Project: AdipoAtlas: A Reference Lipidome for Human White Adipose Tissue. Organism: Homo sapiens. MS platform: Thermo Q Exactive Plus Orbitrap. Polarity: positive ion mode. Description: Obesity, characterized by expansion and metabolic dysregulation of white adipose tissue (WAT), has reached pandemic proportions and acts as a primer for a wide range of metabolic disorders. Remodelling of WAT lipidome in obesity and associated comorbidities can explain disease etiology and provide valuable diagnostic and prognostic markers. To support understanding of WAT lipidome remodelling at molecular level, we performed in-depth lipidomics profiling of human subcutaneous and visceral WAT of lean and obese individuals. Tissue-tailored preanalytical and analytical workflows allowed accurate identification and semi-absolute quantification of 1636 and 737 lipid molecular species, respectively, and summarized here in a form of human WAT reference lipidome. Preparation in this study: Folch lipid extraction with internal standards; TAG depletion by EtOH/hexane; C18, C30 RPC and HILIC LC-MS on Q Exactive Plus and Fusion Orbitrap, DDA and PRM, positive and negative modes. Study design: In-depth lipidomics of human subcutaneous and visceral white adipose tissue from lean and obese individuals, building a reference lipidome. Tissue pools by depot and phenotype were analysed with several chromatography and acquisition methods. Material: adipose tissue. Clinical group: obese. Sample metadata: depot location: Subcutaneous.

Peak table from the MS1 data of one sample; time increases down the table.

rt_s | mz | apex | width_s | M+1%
37 | 277.180 | 1.9e6 | 8 | -
37 | 550.556 | 1.7e6 | 7 | -
37 | 307.263 | 1.4e6 | 7 | -
37 | 518.494 | 1.3e6 | 6 | -
37 | 321.243 | 1.1e6 | 8 | -
37 | 383.331 | 1.1e6 | 5 | -
37 | 890.781 | 9.4e5 | 7 | -
37 | 259.191 | 8.5e5 | 4 | -
38 | 603.535 | 2.5e6 | 6 | -
38 | 539.523 | 2.4e6 | 7 | -
38 | 419.315 | 2.4e6 | 7 | -
38 | 660.557 | 2.1e6 | 6 | -
38 | 556.494 | 2.0e6 | 8 | -
38 | 766.692 | 1.9e6 | 6 | 63
38 | 422.311 | 1.8e6 | 9 | -
38 | 537.508 | 1.8e6 | 6 | -
38 | 172.116 | 1.7e6 | 7 | -
38 | 423.346 | 1.7e6 | 6 | -
38 | 349.237 | 1.7e6 | 7 | -
38 | 434.245 | 1.6e6 | 9 | -
38 | 836.771 | 1.6e6 | 6 | -
38 | 371.316 | 1.6e6 | 6 | -
38 | 586.541 | 1.6e6 | 6 | -
38 | 834.755 | 1.6e6 | 6 | -
38 | 337.274 | 1.5e6 | 7 | -
38 | 606.545 | 1.5e6 | 7 | -
38 | 634.650 | 1.5e6 | 6 | -
38 | 630.619 | 1.4e6 | 5 | -
38 | 409.310 | 1.4e6 | 6 | -
38 | 768.709 | 1.4e6 | 5 | -
38 | 860.770 | 1.4e6 | 6 | -
38 | 570.444 | 1.4e6 | 4 | -
38 | 431.316 | 1.4e6 | 7 | -
38 | 417.337 | 1.3e6 | 3 | -
38 | 392.373 | 1.3e6 | 4 | -
38 | 311.258 | 1.2e6 | 4 | -
38 | 892.797 | 1.1e6 | 8 | -
38 | 341.269 | 1.1e6 | 7 | -
38 | 450.343 | 1.1e6 | 9 | -
38 | 510.489 | 1.1e6 | 4 | -
38 | 289.253 | 1.1e6 | 6 | -
38 | 423.246 | 1.1e6 | 5 | -
38 | 658.541 | 1.0e6 | 5 | -
38 | 360.181 | 1.0e6 | 4 | -
38 | 890.817 | 1.0e6 | 3 | -
38 | 255.196 | 1.0e6 | 6 | -
38 | 287.201 | 9.6e5 | 5 | -
38 | 566.551 | 9.1e5 | 4 | -
38 | 287.237 | 2.0e6 | 7 | -
38 | 922.787 | 1.7e6 | 8 | 64
38 | 664.661 | 1.4e6 | 8 | -
38 | 558.510 | 1.3e6 | 6 | -
38 | 342.300 | 9.7e5 | 3 | -
39 | 249.185 | 1.9e6 | 7 | -
39 | 269.248 | 1.5e6 | 8 | -
39 | 601.519 | 1.4e6 | 8 | -
39 | 226.123 | 1.3e6 | 7 | -
39 | 332.280 | 1.2e6 | 7 | -
39 | 675.466 | 1.2e6 | 5 | -
39 | 926.818 | 2.5e6 | 7 | 53
39 | 372.275 | 2.2e6 | 8 | -
39 | 862.786 | 2.2e6 | 7 | 54
39 | 235.169 | 1.9e6 | 8 | -
39 | 303.232 | 1.9e6 | 8 | -
39 | 225.149 | 1.9e6 | 7 | -
39 | 416.366 | 1.7e6 | 7 | -
39 | 225.196 | 1.5e6 | 9 | -
39 | 280.264 | 1.4e6 | 10 | -
39 | 181.122 | 1.3e6 | 7 | -
39 | 662.572 | 1.3e6 | 7 | -
39 | 928.833 | 1.2e6 | 6 | -
39 | 716.473 | 1.1e6 | 6 | -
39 | 193.086 | 1.1e6 | 6 | -
39 | 312.253 | 9.8e5 | 4 | -
39 | 450.394 | 9.2e5 | 4 | -
40 | 924.802 | 2.4e6 | 7 | 80
40 | 343.154 | 2.3e6 | 8 | -
40 | 284.295 | 2.1e6 | 8 | -
40 | 364.342 | 1.8e6 | 9 | -
40 | 322.295 | 1.7e6 | 8 | -
40 | 824.771 | 1.7e6 | 6 | -
40 | 425.288 | 1.7e6 | 8 | -
40 | 446.376 | 1.7e6 | 8 | -
40 | 273.185 | 1.7e6 | 7 | -
40 | 522.525 | 1.6e6 | 6 | -
40 | 261.243 | 1.4e6 | 8 | -
40 | 269.175 | 1.4e6 | 6 | -
40 | 868.530 | 1.4e6 | 7 | -
40 | 253.144 | 1.3e6 | 8 | -
40 | 460.255 | 1.3e6 | 4 | -
40 | 239.085 | 1.2e6 | 8 | -
40 | 515.356 | 1.2e6 | 7 | -
40 | 888.802 | 1.2e6 | 6 | -
40 | 351.330 | 1.1e6 | 8 | -
40 | 480.426 | 1.1e6 | 11 | -
40 | 428.337 | 9.2e5 | 5 | -
40 | 333.300 | 2.5e6 | 8 | -
40 | 209.154 | 2.5e6 | 9 | -
40 | 450.379 | 2.3e6 | 8 | -
40 | 388.242 | 2.3e6 | 8 | -
40 | 352.306 | 2.2e6 | 10 | -
40 | 566.410 | 2.2e6 | 8 | -
40 | 620.598 | 2.1e6 | 9 | -
40 | 452.322 | 2.1e6 | 9 | -
40 | 193.159 | 2.0e6 | 10 | -
40 | 270.243 | 2.0e6 | 11 | -
40 | 330.264 | 1.9e6 | 11 | -
40 | 255.232 | 1.9e6 | 7 | -
40 | 824.763 | 1.9e6 | 7 | -
40 | 313.163 | 1.9e6 | 7 | -
40 | 237.185 | 1.8e6 | 8 | -
40 | 312.326 | 1.8e6 | 8 | -
40 | 358.259 | 1.8e6 | 8 | -
40 | 289.216 | 1.7e6 | 8 | -
40 | 355.246 | 1.7e6 | 4 | -
40 | 366.373 | 1.6e6 | 8 | -
40 | 245.111 | 1.6e6 | 11 | -
40 | 473.265 | 1.6e6 | 7 | -
40 | 288.253 | 1.5e6 | 12 | -
40 | 340.357 | 1.5e6 | 7 | -
40 | 461.273 | 1.4e6 | 9 | -
40 | 354.337 | 1.4e6 | 8 | -
40 | 273.221 | 1.4e6 | 8 | -
40 | 340.285 | 1.4e6 | 5 | -
40 | 471.330 | 1.3e6 | 8 | -
40 | 593.414 | 1.3e6 | 7 | -
40 | 295.227 | 1.2e6 | 7 | -
40 | 153.091 | 1.2e6 | 6 | -
40 | 223.097 | 1.1e6 | 6 | -
40 | 292.111 | 1.1e6 | 8 | -
40 | 441.413 | 1.0e6 | 7 | -
40 | 303.290 | 9.7e5 | 6 | -
40 | 255.159 | 9.1e5 | 4 | -
41 | 305.248 | 2.5e6 | 8 | -
41 | 463.303 | 2.3e6 | 7 | -
41 | 404.350 | 2.3e6 | 7 | -
41 | 172.097 | 2.1e6 | 7 | -
41 | 281.139 | 2.1e6 | 7 | -
41 | 494.405 | 2.0e6 | 10 | -
41 | 155.047 | 1.9e6 | 8 | -
41 | 292.285 | 1.9e6 | 8 | -
41 | 510.364 | 1.7e6 | 9 | -
41 | 566.391 | 1.6e6 | 5 | -
41 | 251.164 | 1.6e6 | 8 | -
41 | 264.253 | 1.5e6 | 8 | -
41 | 649.633 | 1.5e6 | 10 | -
41 | 377.326 | 1.5e6 | 10 | -
41 | 235.191 | 1.4e6 | 6 | -
41 | 281.166 | 1.4e6 | 8 | -
41 | 223.133 | 1.4e6 | 9 | -
41 | 195.138 | 1.4e6 | 9 | -
41 | 306.264 | 1.4e6 | 8 | -
41 | 322.259 | 1.3e6 | 7 | -
41 | 301.216 | 1.3e6 | 8 | -
41 | 239.164 | 1.3e6 | 7 | -
41 | 360.238 | 1.3e6 | 9 | -
41 | 400.306 | 1.2e6 | 8 | -
41 | 309.227 | 1.2e6 | 9 | -
41 | 378.285 | 1.2e6 | 9 | -
41 | 213.149 | 1.1e6 | 5 | -
41 | 197.117 | 1.1e6 | 6 | -
41 | 468.441 | 1.0e6 | 8 | -
41 | 334.311 | 9.9e5 | 6 | -
41 | 200.128 | 9.5e5 | 7 | -
41 | 867.526 | 2.2e6 | 8 | -
41 | 325.201 | 2.2e6 | 7 | -
41 | 466.338 | 2.1e6 | 9 | -
41 | 211.133 | 2.1e6 | 7 | -
41 | 193.144 | 2.0e6 | 10 | -
41 | 610.416 | 1.9e6 | 12 | -
41 | 155.107 | 1.7e6 | 7 | -
41 | 285.079 | 1.7e6 | 8 | -
41 | 167.107 | 1.7e6 | 11 | -
41 | 406.353 | 1.7e6 | 8 | -
41 | 352.321 | 1.6e6 | 11 | -
41 | 191.180 | 1.6e6 | 8 | -
41 | 344.243 | 1.5e6 | 8 | -
41 | 395.356 | 1.5e6 | 9 | -
41 | 554.390 | 1.4e6 | 9 | -
41 | 494.369 | 1.2e6 | 9 | -
41 | 211.054 | 1.1e6 | 7 | -
41 | 221.154 | 1.1e6 | 8 | -
41 | 526.361 | 1.1e6 | 16 | -
41 | 310.209 | 9.5e5 | 4 | -
42 | 253.180 | 1.7e6 | 8 | -
42 | 227.128 | 1.5e6 | 7 | -
42 | 201.074 | 1.4e6 | 6 | -
42 | 305.269 | 1.4e6 | 8 | -
42 | 268.139 | 1.3e6 | 5 | -
42 | 655.446 | 1.3e6 | 11 | -
42 | 244.191 | 1.2e6 | 8 | -
42 | 229.144 | 1.2e6 | 6 | -
42 | 453.167 | 9.2e5 | 5 | -
42 | 180.059 | 1.9e6 | 12 | -
42 | 237.133 | 1.8e6 | 9 | -
42 | 467.378 | 1.6e6 | 10 | -
42 | 496.349 | 1.2e6 | 6 | -
42 | 268.212 | 1.1e6 | 7 | -
42 | 256.227 | 1.1e6 | 11 | -
42 | 193.107 | 1.1e6 | 6 | -
42 | 249.206 | 1.1e6 | 3 | -
42 | 151.112 | 8.9e5 | 8 | -
43 | 366.322 | 2.5e6 | 8 | -
43 | 408.369 | 2.3e6 | 9 | -
43 | 252.217 | 2.0e6 | 7 | -
43 | 376.306 | 1.8e6 | 9 | -
43 | 363.311 | 1.5e6 | 10 | -
43 | 273.131 | 1.3e6 | 7 | -
43 | 296.243 | 1.1e6 | 8 | -
43 | 252.189 | 1.0e6 | 5 | -
43 | 331.217 | 9.1e5 | 4 | -
43 | 415.325 | 2.0e6 | 9 | -
43 | 371.191 | 1.3e6 | 9 | -
43 | 444.332 | 1.2e6 | 8 | -
43 | 256.264 | 1.2e6 | 4 | -
43 | 472.364 | 1.1e6 | 5 | -
43 | 312.165 | 7.9e5 | 3 | -
44 | 306.243 | 2.2e6 | 9 | -
45 | 244.206 | 1.3e6 | 4 | -
45 | 452.395 | 2.1e6 | 11 | -
45 | 516.390 | 1.8e6 | 3 | -
45 | 209.074 | 1.8e6 | 8 | -
45 | 508.456 | 1.8e6 | 11 | -
45 | 221.074 | 1.7e6 | 10 | -
45 | 224.121 | 1.7e6 | 9 | -
45 | 264.269 | 1.7e6 | 12 | -
45 | 429.319 | 1.1e6 | 8 | -
45 | 359.062 | 1.0e6 | 7 | -
45 | 441.788 | 9.8e5 | 6 | -
45 | 466.410 | 8.2e5 | 3 | -
45 | 443.334 | 7.4e5 | 4 | -
45 | 611.420 | 7.0e5 | 5 | -
45 | 242.175 | 7.0e5 | 11 | -
45 | 334.479 | 6.2e5 | 3 | -
45 | 316.285 | 6.2e5 | 16 | -
45 | 210.142 | 6.0e5 | 7 | -
46 | 509.468 | 2.4e6 | 12 | 43
46 | 582.458 | 2.1e6 | 4 | 45
46 | 294.279 | 1.9e6 | 9 | -
46 | 488.358 | 1.9e6 | 4 | -
46 | 538.432 | 1.6e6 | 10 | -
46 | 726.498 | 1.6e6 | 15 | -
46 | 273.167 | 1.4e6 | 8 | -
46 | 445.636 | 1.4e6 | 6 | 61
46 | 531.351 | 1.3e6 | 4 | -
46 | 718.646 | 1.2e6 | 4 | -
46 | 193.097 | 1.0e6 | 7 | -
46 | 244.227 | 9.7e5 | 8 | -
46 | 642.442 | 9.6e5 | 3 | -
46 | 498.364 | 9.5e5 | 5 | -
46 | 369.233 | 9.4e5 | 4 | -
46 | 250.178 | 9.2e5 | 3 | -
46 | 264.175 | 9.1e5 | 3 | -
46 | 340.285 | 8.9e5 | 9 | -
46 | 598.417 | 8.7e5 | 4 | -
46 | 328.285 | 8.6e5 | 6 | -
46 | 524.452 | 8.6e5 | 6 | -
46 | 568.479 | 8.4e5 | 5 | -
46 | 454.338 | 7.4e5 | 2 | -
46 | 272.258 | 7.1e5 | 3 | -
46 | 259.115 | 6.9e5 | 6 | -
46 | 326.305 | 6.6e5 | 8 | -
46 | 200.165 | 6.4e5 | 4 | -
46 | 194.154 | 6.3e5 | 4 | -
46 | 296.259 | 6.2e5 | 7 | -
46 | 184.133 | 5.4e5 | 5 | -
46 | 245.100 | 2.5e6 | 10 | -
46 | 226.165 | 2.3e6 | 8 | -
46 | 384.772 | 1.9e6 | 9 | 54
46 | 551.356 | 1.8e6 | 5 | 34
46 | 384.082 | 1.8e6 | 5 | -
46 | 254.160 | 1.5e6 | 12 | -
46 | 298.186 | 1.1e6 | 7 | -
46 | 223.154 | 1.0e6 | 9 | -
46 | 682.474 | 9.9e5 | 6 | -
46 | 171.149 | 9.5e5 | 12 | -
46 | 510.437 | 9.5e5 | 2 | -
46 | 487.360 | 9.4e5 | 3 | -
46 | 526.863 | 7.7e5 | 4 | -
46 | 226.180 | 6.9e5 | 7 | -
46 | 215.126 | 6.7e5 | 6 | -
46 | 228.069 | 6.2e5 | 185 | -
47 | 547.281 | 1.7e6 | 5 | -
47 | 355.213 | 1.6e6 | 6 | -
47 | 351.243 | 1.5e6 | 6 | -
47 | 342.300 | 1.2e6 | 8 | -
47 | 253.128 | 9.0e5 | 8 | -
47 | 340.233 | 6.8e5 | 5 | -
47 | 178.159 | 6.4e5 | 4 | -
47 | 229.122 | 2.0e6 | 7 | -
47 | 361.183 | 2.0e6 | 6 | -
47 | 155.086 | 1.8e6 | 9 | -
47 | 299.278 | 1.5e6 | 8 | -
47 | 231.120 | 1.2e6 | 7 | -
47 | 567.365 | 8.6e5 | 5 | -
47 | 195.088 | 8.3e5 | 5 | -
47 | 210.087 | 7.4e5 | 4 | -
48 | 532.385 | 2.3e6 | 6 | -
48 | 666.492 | 1.6e6 | 4 | -
48 | 540.447 | 1.5e6 | 6 | 32
48 | 423.358 | 1.1e6 | 7 | -
48 | 700.572 | 9.1e5 | 7 | -
48 | 559.401 | 6.1e5 | 4 | -
48 | 347.226 | 4.9e5 | 5 | -
48 | 196.170 | 4.7e5 | 13 | -
48 | 249.065 | 2.1e6 | 11 | -
48 | 340.260 | 2.0e6 | 8 | 50
48 | 191.023 | 1.7e6 | 11 | -
48 | 212.165 | 1.2e6 | 8 | -
48 | 652.500 | 7.1e5 | 4 | -
48 | 169.126 | 6.8e5 | 7 | -
48 | 189.052 | 6.4e5 | 8 | -
49 | 626.499 | 2.5e6 | 7 | 45
49 | 437.374 | 2.5e6 | 7 | -
49 | 604.442 | 2.1e6 | 6 | 44
49 | 159.124 | 2.1e6 | 6 | -
49 | 626.484 | 1.8e6 | 6 | -
49 | 316.239 | 1.6e6 | 7 | -
49 | 670.510 | 1.5e6 | 6 | -
49 | 222.070 | 1.3e6 | 5 | -
49 | 256.851 | 1.1e6 | 9 | -
49 | 575.377 | 9.7e5 | 5 | -
49 | 195.117 | 9.6e5 | 7 | -
49 | 370.307 | 9.4e5 | 6 | -
49 | 202.098 | 7.3e5 | 9 | -
49 | 554.463 | 7.1e5 | 5 | -
49 | 542.390 | 6.7e5 | 7 | -
49 | 198.149 | 6.4e5 | 4 | -
49 | 852.792 | 6.3e5 | 6 | -
49 | 531.406 | 6.1e5 | 5 | -
49 | 191.092 | 6.1e5 | 4 | -
49 | 549.488 | 5.8e5 | 7 | -
49 | 404.350 | 5.5e5 | 5 | -
49 | 754.531 | 5.3e5 | 5 | -
49 | 585.528 | 5.1e5 | 3 | -
49 | 275.146 | 4.7e5 | 5 | -
49 | 576.411 | 2.3e6 | 6 | -
49 | 342.212 | 2.2e6 | 7 | -
49 | 380.209 | 2.1e6 | 7 | -
49 | 571.461 | 1.7e6 | 6 | -
49 | 584.474 | 1.1e6 | 7 | -
49 | 595.382 | 1.1e6 | 6 | -
49 | 456.244 | 8.2e5 | 11 | -
49 | 696.526 | 7.2e5 | 5 | -
49 | 343.259 | 6.9e5 | 6 | -
49 | 598.489 | 6.4e5 | 6 | -
49 | 442.249 | 4.9e5 | 6 | -
49 | 603.535 | 4.5e5 | 5 | -
50 | 204.113 | 1.9e6 | 6 | -
50 | 337.167 | 8.5e5 | 8 | -
50 | 196.154 | 7.8e5 | 8 | -
50 | 189.081 | 7.2e5 | 5 | -
50 | 581.414 | 6.8e5 | 7 | -
50 | 603.427 | 6.1e5 | 9 | -
50 | 225.098 | 5.0e5 | 4 | -
51 | 181.072 | 1.2e6 | 7 | -
51 | 504.441 | 1.1e6 | 7 | -
51 | 517.390 | 8.0e5 | 4 | -
51 | 183.102 | 7.0e5 | 8 | -
51 | 337.274 | 5.6e5 | 5 | -
51 | 279.144 | 2.4e6 | 10 | -
51 | 339.290 | 2.3e6 | 5 | -
51 | 342.254 | 1.7e6 | 7 | -
51 | 519.461 | 1.4e6 | 8 | -
51 | 372.322 | 1.2e6 | 7 | -
51 | 796.549 | 9.1e5 | 4 | -
51 | 235.118 | 9.1e5 | 8 | -
51 | 382.205 | 8.6e5 | 7 | -
51 | 556.304 | 8.6e5 | 4 | -
51 | 577.414 | 7.1e5 | 5 | -
51 | 619.403 | 6.7e5 | 5 | -
51 | 539.403 | 6.3e5 | 7 | -
51 | 227.175 | 5.9e5 | 5 | -
51 | 311.258 | 5.8e5 | 4 | -
51 | 608.525 | 4.8e5 | 4 | -
51 | 230.129 | 4.3e5 | 6 | -
51 | 672.453 | 3.8e5 | 8 | -
52 | 542.427 | 2.3e6 | 6 | 29
52 | 528.411 | 2.1e6 | 6 | 30
52 | 699.472 | 1.6e6 | 9 | -
52 | 253.165 | 1.6e6 | 8 | -
52 | 648.469 | 1.4e6 | 5 | 45
52 | 248.678 | 1.1e6 | 7 | -
52 | 324.253 | 7.3e5 | 8 | -
52 | 740.552 | 6.9e5 | 7 | -
52 | 775.549 | 5.9e5 | 6 | -
52 | 640.463 | 5.5e5 | 8 | -
52 | 639.408 | 5.1e5 | 5 | -
52 | 757.538 | 4.9e5 | 5 | -
52 | 617.442 | 4.4e5 | 2 | -
52 | 400.254 | 2.4e6 | 7 | 26
52 | 770.526 | 1.7e6 | 9 | 44
52 | 842.584 | 6.4e5 | 10 | 62
52 | 412.218 | 6.3e5 | 8 | -
52 | 381.207 | 5.4e5 | 6 | -
52 | 424.255 | 4.8e5 | 5 | -
53 | 233.079 | 2.0e6 | 10 | -
53 | 714.536 | 1.6e6 | 6 | 38
53 | 620.437 | 1.5e6 | 7 | 37
53 | 395.220 | 1.1e6 | 6 | -
